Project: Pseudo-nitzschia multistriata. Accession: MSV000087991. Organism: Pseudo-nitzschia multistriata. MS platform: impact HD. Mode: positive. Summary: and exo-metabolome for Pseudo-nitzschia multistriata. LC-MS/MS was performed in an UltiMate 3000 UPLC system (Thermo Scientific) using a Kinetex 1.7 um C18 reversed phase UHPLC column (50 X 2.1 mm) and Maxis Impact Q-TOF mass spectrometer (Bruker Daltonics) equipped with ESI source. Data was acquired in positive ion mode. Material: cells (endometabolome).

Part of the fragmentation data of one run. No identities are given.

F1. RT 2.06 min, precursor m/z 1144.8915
mz,intensity
84.9929,6
145.0229,15
146.0278,4
163.0348,22
289.0778,9
325.0995,100
326.1067,7
327.1038,5
328.1149,4
487.1563,6
488.1597,4
649.2276,3

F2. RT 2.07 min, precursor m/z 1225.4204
mz,intensity
84.9921,6
96.9927,7
145.0226,21
163.0352,13
325.1020,100
326.1066,17
487.1617,37
489.1665,8
649.2303,12
651.2156,5
811.2820,5

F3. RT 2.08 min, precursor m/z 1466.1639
mz,intensity
84.9883,4
127.0098,3
145.0218,17
163.0343,25
289.0800,5
325.1007,100
326.1046,15
327.1038,4
487.1602,34
488.1620,8
489.1688,3
649.2242,18
650.2304,4
811.2755,10
813.2919,3
1135.4022,4

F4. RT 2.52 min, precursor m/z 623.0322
mz,intensity
125.9605,3
269.9225,5
287.9324,4
289.9274,6
290.9122,5
309.9375,4
331.9426,11
333.9386,4
351.9487,9
353.9460,6
373.9557,4
391.9659,4
393.9628,21
395.9591,4
413.9695,14
415.9648,11
455.9819,20
457.9775,6
475.9885,20
477.9855,41
478.9840,4
540.0030,100
541.0063,12
558.0146,37
623.0324,98

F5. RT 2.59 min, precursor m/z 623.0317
mz,intensity
274.9175,4
287.9334,5
289.9287,6
290.9130,5
291.9230,4
311.9353,5
331.9412,11
351.9496,10
352.9358,4
353.9459,4
373.9553,5
393.9612,22
395.9574,4
413.9690,17
415.9666,16
455.9811,19
457.9767,8
475.9886,24
477.9843,32
540.0024,100
541.0063,14
558.0155,32
559.0142,5
623.0317,100

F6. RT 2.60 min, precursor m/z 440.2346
mz,intensity
86.0583,11
87.0615,5
95.0507,7
104.0712,19
124.9707,7
133.0683,5
184.0503,100
185.0533,15

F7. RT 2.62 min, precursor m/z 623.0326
mz,intensity
125.9600,4
245.9192,3
269.9224,4
289.9294,8
290.9135,5
291.9241,4
311.9345,3
329.9452,5
331.9418,14
333.9403,5
351.9503,9
353.9447,5
373.9588,5
393.9628,19
395.9643,4
411.9726,4
413.9688,17
415.9640,13
455.9821,22
457.9771,8
475.9884,21
477.9847,38
478.9841,5
540.0038,96
541.0072,11
558.0150,33
559.0161,5
623.0320,100

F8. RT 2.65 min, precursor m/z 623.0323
mz,intensity
287.9336,5
289.9308,6
290.9129,4
291.9260,4
331.9409,10
333.9360,4
351.9485,9
353.9454,5
373.9540,4
393.9624,23
413.9698,12
415.9649,13
455.9818,20
457.9790,4
475.9887,21
477.9858,36
478.9780,4
540.0035,97
541.0080,12
558.0140,33
559.0214,4
623.0312,100

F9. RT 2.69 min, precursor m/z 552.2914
mz,intensity
104.0737,12
124.9668,8
135.0505,3
184.0506,100
185.0521,5
186.0539,5
197.0582,3
251.1165,3
319.1850,4
322.0269,3
549.3248,3
552.2871,13

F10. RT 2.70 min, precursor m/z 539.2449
mz,intensity
104.0726,6
123.0486,4
184.0491,100
185.0520,4
221.1314,4
252.1064,5
273.0982,5
295.1313,5
403.1523,4
537.2427,6
539.2433,36

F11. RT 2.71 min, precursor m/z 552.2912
mz,intensity
86.0612,7
104.0723,26
124.9675,6
141.0219,4
142.0524,4
161.0695,5
184.0493,100
185.0550,8
235.1125,4
405.2160,4
534.2778,4

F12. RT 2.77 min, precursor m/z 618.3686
mz,intensity
125.9604,4
184.0497,5
233.1127,10
247.9138,3
269.9238,3
278.1750,100
279.1795,20
287.9312,4
289.9296,5
290.9109,3
291.9239,3
329.9473,3
331.9387,8
349.9548,3
351.9514,9
353.9467,4
373.9534,5
393.9601,20
395.9577,5
413.9701,10
415.9645,10
455.9823,18
457.9751,7
475.9889,23
477.9857,28
540.0035,81
558.0144,36
602.0234,3

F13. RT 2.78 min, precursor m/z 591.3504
mz,intensity
92.0209,5
184.0490,33
233.1147,13
237.0894,5
273.1522,5
278.1766,100
279.1848,6
353.1723,5
375.0920,5

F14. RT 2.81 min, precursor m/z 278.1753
mz,intensity
91.0178,37
105.0366,33
106.0395,8
115.0219,11
117.0374,55
118.0423,8
128.0332,10
129.0396,19
141.0422,7
153.0422,8
155.0583,28
178.0529,26
179.0612,39
180.0636,7
190.0544,6
191.0628,100
192.0687,17
193.0757,12
203.0638,38
204.0726,30
205.0794,37
206.0841,15
217.0818,14
218.0887,58
219.0931,15
233.1138,69
234.1170,12
278.1741,25

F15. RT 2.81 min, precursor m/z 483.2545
mz,intensity
91.0179,12
105.0352,27
117.0378,15
119.0527,24
131.0560,98
133.0704,24
143.0566,19
145.0728,99
146.0756,17
147.0518,14
147.0908,17
155.0589,22
157.0761,19
159.0886,24
169.0752,31
173.0709,11
183.0937,27
185.1096,22
187.0889,14
187.1238,37
188.1296,14
201.1433,29
211.1282,70
229.1402,100
230.1449,17
313.2675,11
321.1947,37
322.1964,12

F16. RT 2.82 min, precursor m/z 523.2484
mz,intensity
104.0727,4
118.0408,3
124.9689,3
137.0335,4
142.9966,2
147.0529,2
165.0243,3
184.0514,11
231.1589,2
249.1715,5
259.0569,4
266.1593,2
275.0620,2
277.1629,7
307.1374,3
331.0866,5
351.2061,4
361.1852,4
363.2070,3
389.1209,2
420.1874,2
521.2264,7
521.2769,3
523.2484,100

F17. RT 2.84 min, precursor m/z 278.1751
mz,intensity
91.0186,45
103.0200,8
105.0363,52
115.0230,10
117.0377,37
118.0416,8
128.0315,12
129.0396,29
141.0401,14
155.0586,58
156.0614,7
178.0548,33
179.0616,28
191.0630,100
192.0674,40
193.0800,24
202.0570,8
203.0646,48
204.0715,26
205.0790,51
215.0711,7
216.0693,7
217.0809,14
218.0879,70
219.0909,14
233.1148,59
234.1149,9
278.1765,26

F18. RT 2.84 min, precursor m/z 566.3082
mz,intensity
86.0597,5
104.0721,13
124.9674,3
184.0493,100
185.0534,4
277.1616,3
534.2775,2
548.3036,2
566.3091,10

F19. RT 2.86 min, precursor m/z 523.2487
mz,intensity
103.0008,8
109.0387,7
123.0466,8
133.0691,8
137.0303,22
165.0706,7
184.0497,49
185.0159,13
185.0533,8
189.1391,7
231.1607,8
249.1649,11
251.1031,8
277.1658,17
319.1458,7
351.2053,19
401.1649,7
521.2298,33
523.2486,100

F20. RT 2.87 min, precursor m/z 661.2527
mz,intensity
531.2251,2
559.2173,27
560.2191,12
561.2218,6
587.2127,10
588.2195,5
619.2401,100
620.2437,51
621.2424,29
622.2424,7
661.2512,24

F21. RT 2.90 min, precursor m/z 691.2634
mz,intensity
513.1719,8
514.1778,3
515.1766,2
521.4585,1
523.1589,1
527.1910,2
531.1837,1
555.1813,2
556.1871,1
573.1947,2
599.2155,1
600.2235,6
601.2245,6
602.2310,2
603.2321,1
614.2355,4
615.2390,3
616.2390,1
632.2383,1
659.2380,10
660.2429,19
661.2458,11
662.2424,4
673.2521,8
674.2549,6
675.2550,3
676.2414,2
691.2626,100

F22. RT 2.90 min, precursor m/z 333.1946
mz,intensity
81.0300,3
83.0484,4
105.0368,4
107.0535,5
109.0332,3
109.0676,100
110.0712,9
115.0203,2
117.0379,4
120.0237,2
121.0687,2
127.0801,5
131.0547,2
133.0707,3
135.0508,42
136.0533,4
137.0659,4
145.0750,2
161.0688,3
163.0490,16
164.0535,3
177.0697,3
179.0849,2

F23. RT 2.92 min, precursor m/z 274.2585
mz,intensity
70.0241,2
88.0390,10
102.0567,8
106.0521,9
159.0616,3
161.0739,4
191.0661,2
230.2274,3
256.2458,30
257.2507,4
274.2587,100

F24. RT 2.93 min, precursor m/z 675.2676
mz,intensity
497.1779,4
498.1809,2
499.1832,1
511.1946,1
512.1971,1
515.1906,1
516.1923,1
528.1636,1
542.1747,1
556.1938,2
557.1985,3
558.2026,2
571.2168,1
575.2151,1
616.2166,2
617.2168,1
618.2198,1
630.2305,1
643.2402,16
644.2468,28
645.2498,16
646.2523,6
647.2535,2
657.2575,17
658.2584,10
659.2592,5
660.2551,1
675.2675,100

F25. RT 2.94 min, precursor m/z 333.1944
mz,intensity
79.0165,15
91.0170,13
95.0509,5
105.0065,8
107.0511,23
109.0319,11
109.0673,100
110.0709,8
117.0379,12
123.0489,5
129.0393,8
131.0550,17
133.0059,8
133.0704,11
135.0510,75
136.0570,8
143.0570,8
145.0407,6
149.0285,7
151.0170,9
154.9919,6
157.0733,7
159.0543,12
163.0518,26
177.0643,7
199.0896,5
201.1047,6
241.1008,6

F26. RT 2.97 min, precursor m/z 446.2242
mz,intensity
79.0168,11
81.0322,6
91.0180,21
93.0347,18
95.0499,7
97.0300,4
98.9515,4
105.0361,11
109.0679,5
117.0357,8
119.0529,5
121.0697,12
131.0549,13
133.0714,32
135.0523,10
137.0672,6
146.0431,5
147.0906,10
149.0684,6
159.0892,6
161.0726,4
209.1178,4
216.0465,6
274.2007,17
276.2102,4
305.1982,100
306.2023,18
307.2074,5

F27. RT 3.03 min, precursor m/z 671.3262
mz,intensity
145.0720,1
149.0679,1
209.0619,1
215.1221,1
215.1592,2
217.1409,1
237.1411,1
269.1636,1
294.1810,1
308.2159,1
335.1718,1
347.0815,1
355.1633,1
357.1984,1
432.1796,1
495.1606,1
509.2712,16
510.2701,4
528.1627,1
591.2469,1
643.2555,1
644.2543,1
645.2610,1
669.3151,2
671.3264,100

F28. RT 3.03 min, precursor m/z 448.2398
mz,intensity
79.0156,14
81.0317,6
83.0479,4
91.0183,5
93.0353,20
95.0488,6
105.0373,7
107.0500,9
108.0569,6
109.0683,5
119.0536,6
131.0563,13
135.0867,18
145.0747,15
147.0911,5
149.0698,7
149.1043,14
150.0730,6
159.0923,5
172.9987,7
173.1049,6
175.1266,9
179.0462,5
233.1675,9
276.2117,13
305.1990,11
307.2143,100
308.2131,22

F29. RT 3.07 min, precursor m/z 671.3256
mz,intensity
133.0676,12
151.1204,12
153.0993,11
163.0340,17
184.0523,19
216.1256,12
217.1744,69
218.1761,34
235.1847,100
236.1918,17
309.2277,39
310.2389,12
321.1572,15
511.2859,26
512.2885,23
551.2403,11
561.2495,18
589.2438,12
609.2697,18
611.2844,14
621.2693,11
621.3022,12
622.2662,12
637.2643,33
638.2658,24
639.2623,24
669.2948,42
671.3312,13

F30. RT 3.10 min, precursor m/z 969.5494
mz,intensity
105.0360,4
119.0536,6
121.0694,11
131.0556,9
133.0711,29
135.0872,12
145.0731,7
147.0889,29
148.0930,4
149.0684,6
151.0838,3
157.0746,3
163.0343,4
171.0909,9
175.0868,4
189.1048,4
189.1406,5
203.1214,5
203.1578,15
213.1431,72
214.1465,13
231.1553,100
232.1589,18
249.1679,6
305.1979,11
323.2095,77
324.2130,17
467.2591,9

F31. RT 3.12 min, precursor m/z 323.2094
mz,intensity
79.0161,30
81.0320,18
91.0177,44
93.0342,44
95.0504,31
105.0360,75
107.0529,28
109.0659,12
117.0373,21
119.0523,55
121.0707,49
131.0558,72
133.0711,86
135.0869,38
143.0570,31
145.0737,51
147.0893,100
149.0686,18
157.0753,52
159.0878,15
161.1059,13
171.0924,50
172.0964,17
187.1260,18
189.1401,17
203.1564,11
213.1440,52
231.1549,40

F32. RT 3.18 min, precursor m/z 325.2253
mz,intensity
79.0155,42
81.0313,42
91.0184,33
93.0341,100
95.0500,37
105.0356,41
107.0518,72
109.0676,32
117.0375,25
119.0533,37
121.0699,77
123.0864,25
131.0556,75
133.0717,51
135.0871,100
145.0727,70
147.0883,50
149.0679,22
149.1049,83
150.1082,17
159.0898,60
161.1067,17
173.1077,56
189.1416,16
205.1724,21
215.1587,84
216.1630,15
233.1714,46

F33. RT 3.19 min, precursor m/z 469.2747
mz,intensity
79.0172,4
81.0319,4
84.9919,6
86.0592,7
91.0015,5
91.0172,7
93.0339,13
95.0499,4
96.9925,13
100.9884,5
104.0718,16
107.0519,8
109.0676,6
119.0545,6
121.0702,6
123.0854,3
124.9688,10
127.0084,11
131.0546,6
133.0693,5
135.0867,17
145.0722,5
159.0911,4
173.1067,5
184.0500,100
185.0526,5
285.2263,5
307.2140,8

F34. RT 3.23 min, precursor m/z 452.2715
mz,intensity
95.0515,4
107.0524,3
121.0696,4
123.0836,4
135.0864,5
154.9834,5
172.9962,4
219.1929,2
237.2029,3
280.2498,15
281.2527,3
311.2456,100
312.2477,29
313.2503,4

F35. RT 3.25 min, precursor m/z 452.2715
mz,intensity
81.0310,4
93.0354,4
95.0508,5
97.0634,2
98.9500,3
109.0691,3
111.0503,3
121.0696,7
123.0856,4
154.9837,6
172.9968,4
184.0482,2
216.0433,3
219.1887,3
237.2017,5
239.1268,2
280.2493,22
281.2572,4
311.2460,100
312.2487,29
313.2542,5

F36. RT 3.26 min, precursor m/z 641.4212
mz,intensity
119.0535,26
121.0695,27
133.0715,24
143.0569,28
145.0731,34
147.0524,20
149.0683,29
151.0480,26
157.0744,45
159.0905,35
163.0855,20
165.0653,58
171.0919,36
173.1080,21
183.0930,27
185.1083,20
195.0942,20
197.1096,31
203.1215,54
207.1157,23
209.1115,28
215.1228,46
221.1339,75
223.1281,24
251.1615,20
549.3558,100
550.3590,40
641.4214,92

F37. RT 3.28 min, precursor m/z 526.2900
mz,intensity
79.0161,10
81.0311,6
91.0185,11
93.0349,10
95.0125,4
95.0495,8
105.0360,11
107.0516,7
109.0667,4
117.0371,7
119.0544,12
121.0693,5
129.0395,5
131.0558,13
133.0720,11
135.0863,4
145.0730,12
147.0866,5
157.0747,6
159.0903,8
161.1069,4
173.1082,4
184.0501,6
185.0550,3
354.2668,8
385.2652,100
386.2697,27
387.2726,7

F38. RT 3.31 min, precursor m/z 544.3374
mz,intensity
86.0592,8
104.0731,25
124.9693,7
146.9547,6
184.0497,100
185.0529,6
258.0916,3
337.2615,3
483.2446,21
484.2474,7
526.3263,3
542.3181,3
544.3361,11

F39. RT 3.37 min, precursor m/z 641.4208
mz,intensity
107.0525,30
119.0540,31
121.0684,33
133.0712,44
143.0558,37
145.0734,32
147.0511,24
149.0680,39
151.0475,33
157.0746,59
159.0905,29
165.0653,81
171.0915,38
173.1065,27
183.0944,36
195.0927,27
197.1107,30
203.1220,53
207.1168,44
209.1113,29
211.1278,27
215.1225,47
221.1332,100
223.1298,27
235.1288,26
549.3546,95
550.3570,31
641.4207,88

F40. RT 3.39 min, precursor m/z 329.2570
mz,intensity
67.0141,8
69.0295,18
79.0154,11
81.0325,25
83.0475,32
91.0176,8
93.0341,36
95.0500,57
97.0297,13
97.0666,32
107.0514,35
109.0686,25
111.0476,12
121.0695,100
122.0734,12
123.0850,20
135.0873,76
136.0894,8
137.1035,16
149.1043,34
151.1215,9
153.1010,9
163.1223,18
177.1399,13
219.1912,50
220.1950,9
237.2035,30
311.2453,13

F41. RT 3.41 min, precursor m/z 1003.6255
mz,intensity
184.0494,31
185.0550,2
309.2263,3
311.2448,2
329.2558,5
330.2607,4
407.2576,4
408.2527,3
425.2649,16
426.2698,3
513.3011,100
514.3034,40
515.3137,6
522.3511,26
523.3563,8

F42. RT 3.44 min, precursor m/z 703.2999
mz,intensity
149.0681,22
184.0500,43
253.1169,12
297.1450,12
490.2270,13
491.2370,20
524.2388,14
541.2401,14
542.2461,11
569.2319,14
583.2548,17
584.2575,30
593.2329,11
601.2654,56
602.2693,29
605.2449,16
611.2524,23
612.2512,21
629.2612,60
630.2688,17
637.2562,20
643.2757,79
644.2831,28
661.2885,14
669.2924,12
671.2744,100
672.2767,48
703.2966,34

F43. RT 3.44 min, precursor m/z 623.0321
mz,intensity
204.9534,6
269.9232,3
287.9312,4
289.9266,7
290.9123,5
292.9111,3
309.9379,6
329.9442,4
331.9406,12
333.9408,4
351.9498,9
353.9447,6
371.9583,4
373.9532,6
391.9671,4
393.9613,19
413.9679,15
415.9656,13
455.9808,24
457.9776,7
475.9885,25
477.9852,35
478.9829,5
494.0003,5
540.0025,96
541.0032,13
558.0133,35
623.0317,100

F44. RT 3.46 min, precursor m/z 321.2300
mz,intensity
81.0318,10
91.0183,7
93.0354,9
95.0500,17
105.0356,9
107.0512,12
109.0313,14
109.0677,19
117.0383,6
119.0543,6
121.0698,11
122.0411,10
123.0488,17
123.0862,5
133.0721,13
135.0515,58
136.0569,13
137.0670,19
147.0905,8
149.0690,21
149.1034,9
151.0847,82
152.0880,6
159.0939,6
261.2041,7
275.2182,5
303.2167,18
321.2293,100

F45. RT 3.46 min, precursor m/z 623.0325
mz,intensity
125.9612,4
269.9233,4
289.9304,6
290.9117,4
331.9429,12
351.9474,6
353.9439,3
373.9548,4
393.9614,20
413.9695,11
415.9673,12
455.9823,15
457.9766,4
475.9883,19
477.9855,34
478.9786,4
540.0029,93
541.0048,11
558.0121,29
559.0210,4
623.0313,100

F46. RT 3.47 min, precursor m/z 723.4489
mz,intensity
109.0677,30
119.0527,12
121.0701,17
133.0719,11
135.0522,7
137.0684,8
145.0727,12
147.0882,7
149.0679,100
157.0733,13
159.0536,8
160.0610,8
161.0692,10
163.0864,12
173.0696,10
179.0817,10
184.0506,15
189.1044,12
195.0929,7
199.0912,8
211.0930,7
215.1224,21
237.1090,7
239.1254,8
548.4749,12
549.4875,29
550.4879,13
723.4517,16

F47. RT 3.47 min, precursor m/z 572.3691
mz,intensity
85.0277,5
95.0481,7
104.0724,15
123.0103,6
124.9687,6
165.0640,5
184.0498,100
198.9422,7
217.1767,28
230.9739,6
235.1950,11
236.1913,5
270.9709,11
293.1802,6
311.2436,33
341.0279,5
345.0127,10
345.2647,5
349.2241,42
441.2482,5
570.3153,6

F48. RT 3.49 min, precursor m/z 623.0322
mz,intensity
247.9151,5
269.9218,6
274.9180,3
287.9320,5
289.9276,6
290.9134,3
291.9236,4
311.9346,3
329.9459,4
331.9415,10
333.9387,4
351.9507,6
353.9450,4
373.9526,4
391.9679,3
393.9618,17
413.9684,13
415.9651,11
416.9511,3
455.9805,16
457.9801,5
475.9890,18
477.9841,36
478.9833,4
540.0031,100
541.0057,12
558.0150,29
623.0320,87

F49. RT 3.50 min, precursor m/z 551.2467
mz,intensity
86.0578,3
95.0504,5
104.0725,21
109.0697,4
119.0529,5
121.0694,3
124.9674,4
133.0709,4
135.0894,4
184.0490,100
185.0551,11
217.1761,10
230.9749,7
235.1867,14
236.1918,4
248.9862,4
305.2028,7
309.2314,5
325.2243,45
326.2242,13
341.0374,6
367.2345,3
397.2443,3
530.3488,3
548.3666,7
549.3719,7
549.4822,6
551.2392,5

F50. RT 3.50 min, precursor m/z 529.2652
mz,intensity
81.0294,2
85.0636,8
95.0498,11
99.0101,3
108.9948,2
109.0681,6
111.0864,3
123.0507,2
123.0839,6
127.0098,5
137.1015,8
151.1232,2
190.9792,3
193.1722,4
211.1846,89
212.1871,7
229.1997,7
230.2032,6
247.2092,2
285.2282,100
286.2307,21
287.2361,2
303.2390,5
527.3140,2

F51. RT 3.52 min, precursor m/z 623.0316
mz,intensity
287.9340,4
289.9286,6
290.9139,7
291.9228,5
311.9341,4
329.9458,5
331.9438,8
333.9373,5
351.9520,10
353.9429,5
354.9289,4
373.9517,5
391.9661,4
393.9615,20
395.9579,4
413.9655,15
415.9675,17
455.9821,19
457.9777,7
475.9902,30
476.9887,4
477.9850,39
478.9798,4
540.0034,100
541.0050,10
558.0147,29
559.0177,4
623.0317,98
